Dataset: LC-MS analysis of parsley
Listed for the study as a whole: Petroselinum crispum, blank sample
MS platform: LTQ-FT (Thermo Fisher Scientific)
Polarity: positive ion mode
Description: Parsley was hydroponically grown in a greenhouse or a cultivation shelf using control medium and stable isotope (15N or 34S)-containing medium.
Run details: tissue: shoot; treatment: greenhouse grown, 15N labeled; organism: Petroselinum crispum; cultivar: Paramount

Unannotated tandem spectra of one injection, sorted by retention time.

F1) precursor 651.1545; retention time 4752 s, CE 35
271.0536 100
433.1005 5
475.2004 3
519.1080 54
565.0884 6

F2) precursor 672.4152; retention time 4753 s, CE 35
292.9214 25
307.7080 30
403.1488 40
425.0267 34
427.4866 38
445.1384 44
459.2247 41
515.7013 36
527.4338 31
549.5864 33
557.2409 37
613.1839 27
629.1887 66
630.1611 26
637.6655 32
639.3654 26
654.9617 100
655.6151 80

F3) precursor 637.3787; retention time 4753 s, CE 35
301.1706 4
313.3297 100
409.2343 3
439.0590 13
457.2897 55
475.1326 11
505.2213 3
619.1769 9

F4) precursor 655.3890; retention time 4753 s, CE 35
233.2343 17
310.2749 21
334.2794 22
349.3781 21
366.2177 24
387.2858 38
410.2499 28
427.2425 26
448.4777 20
475.4445 17
476.1103 26
484.1958 17
524.1363 18
526.5282 22
621.0716 72
637.7288 35
638.5916 100
639.4921 54

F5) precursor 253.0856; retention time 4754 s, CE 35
102.8930 3
123.0242 4
129.0213 13
147.0774 3
150.9618 100
152.0047 5
167.1019 4
178.9670 5
197.1374 8
207.1237 5
211.1915 5
225.1585 12
235.2256 15
238.1398 26

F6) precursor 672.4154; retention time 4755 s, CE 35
293.0208 33
299.1050 45
314.6964 52
325.1878 39
361.2072 30
385.3515 33
430.8813 31
499.1003 52
513.5934 32
541.3435 68
543.3194 35
586.9888 82
607.4505 100
610.5740 61
620.2581 43
629.3178 68
637.3559 39
655.4801 71

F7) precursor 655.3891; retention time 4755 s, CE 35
190.7858 30
192.9784 100
237.9045 33
345.1193 42
419.2400 37
452.3477 50
463.2378 37
475.0798 37
526.3663 40
554.1393 85
575.2098 30
601.9796 33
615.0395 30
636.3705 30
637.2153 32
638.3740 100
639.5323 68
647.7370 52

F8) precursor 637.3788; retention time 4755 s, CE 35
301.0312 4
313.3554 100
330.9384 3
385.2360 3
439.1145 11
457.3271 58
475.1162 14

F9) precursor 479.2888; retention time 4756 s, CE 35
263.2672 4
337.2626 93
461.2449 100

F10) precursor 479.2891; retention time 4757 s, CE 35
263.2886 4
337.2428 77
417.0160 5
461.2369 100

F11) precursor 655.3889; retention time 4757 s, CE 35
274.0210 32
365.0770 43
380.4576 32
394.2668 37
409.4423 49
414.4352 37
446.1596 38
452.4086 51
492.3571 60
526.3275 51
529.6990 69
552.2177 59
566.2747 42
574.6911 49
602.8195 31
621.0605 87
626.0748 67
639.0739 100

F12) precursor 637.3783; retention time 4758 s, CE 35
313.2362 100
385.1636 4
409.2917 4
439.1679 12
457.3517 75
475.1691 15
619.1114 6

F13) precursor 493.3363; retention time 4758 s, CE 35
197.2287 23
245.0307 26
266.8022 53
283.1586 54
296.3626 28
314.9687 24
347.7251 51
393.2056 30
399.2214 43
403.2549 29
405.3135 26
419.4182 34
433.1607 27
435.2856 49
449.2354 43
461.5055 26
475.3595 100
477.1929 22

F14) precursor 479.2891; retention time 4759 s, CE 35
337.3034 82
417.0841 5
461.1259 100

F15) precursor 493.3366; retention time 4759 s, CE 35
168.9687 27
174.8624 20
182.0791 23
189.0243 32
222.8045 31
234.9323 29
243.2900 33
296.3539 100
305.3362 37
347.9316 95
351.2446 38
405.2995 33
419.3275 67
433.4264 36
447.5264 48
474.5491 31
475.3707 64
476.3017 63

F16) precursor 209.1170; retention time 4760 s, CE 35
167.9762 35
177.0307 7
181.0253 12
194.0475 100

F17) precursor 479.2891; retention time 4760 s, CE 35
264.2216 5
337.6929 20
338.4171 67
418.1820 6
462.1479 100
463.3087 6

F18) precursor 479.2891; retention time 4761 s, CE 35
337.3388 7
338.3558 70
462.2082 100
463.1306 4

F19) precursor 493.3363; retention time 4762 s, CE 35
159.0890 9
236.9137 8
242.1376 50
243.2612 20
252.1551 8
261.0212 11
305.3065 8
319.0776 12
349.3004 11
354.9388 27
394.4548 8
405.3043 13
416.0042 8
419.0095 22
431.3930 13
434.3361 10
435.4429 33
475.4178 100

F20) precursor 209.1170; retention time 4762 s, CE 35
168.0246 36
177.0354 7
181.0956 11
194.0222 100

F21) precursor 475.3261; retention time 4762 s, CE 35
238.9130 4
271.1223 35
313.2933 100
385.1525 5
439.2853 6
457.2164 22

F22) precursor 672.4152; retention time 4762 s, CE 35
292.9825 3
313.2862 4
347.1546 97
512.5119 3
540.5283 5
593.3846 100
594.1303 20
623.2131 7
627.5446 3
638.5989 3
656.7424 7

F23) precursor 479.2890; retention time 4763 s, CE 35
337.3073 9
338.3379 71
418.1312 3
462.1247 100

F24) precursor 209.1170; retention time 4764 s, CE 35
168.0420 37
177.0465 7
181.1688 12
194.0856 100

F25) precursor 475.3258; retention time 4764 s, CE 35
201.0562 4
238.9987 4
257.2606 4
271.1470 47
313.3307 100
385.1316 3
439.3640 4
457.2826 33

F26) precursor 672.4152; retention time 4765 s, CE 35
228.2479 5
347.2903 50
349.3081 3
408.0195 4
509.1921 6
512.3724 18
588.2786 3
593.4885 100
594.1135 3
607.5534 4
639.2893 3
656.4472 5

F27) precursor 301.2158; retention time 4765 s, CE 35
185.1654 4
209.1314 4
225.1530 28
227.1568 7
241.1798 3
243.2021 26
265.1436 15
283.2739 100
286.0812 17

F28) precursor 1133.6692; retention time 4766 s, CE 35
521.2316 53
699.1880 33
856.3385 100
1090.1836 17
1097.5889 38

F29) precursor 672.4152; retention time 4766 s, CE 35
266.2303 5
347.1577 74
347.7765 15
366.8336 5
428.3163 3
454.3844 4
477.6589 3
512.4763 6
514.2220 4
515.7233 6
518.1364 7
593.5967 100
619.4512 5
641.2021 3
647.4100 5
651.1415 3
656.1621 7
657.2997 8

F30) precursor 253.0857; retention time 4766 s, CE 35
102.9422 4
128.8962 10
151.0192 100
169.1360 3
178.9597 4
181.0083 3
185.0615 3
195.1282 4
197.0839 5
207.0902 4
217.1245 3
225.1333 15
235.1420 13
238.0235 20
239.0643 4
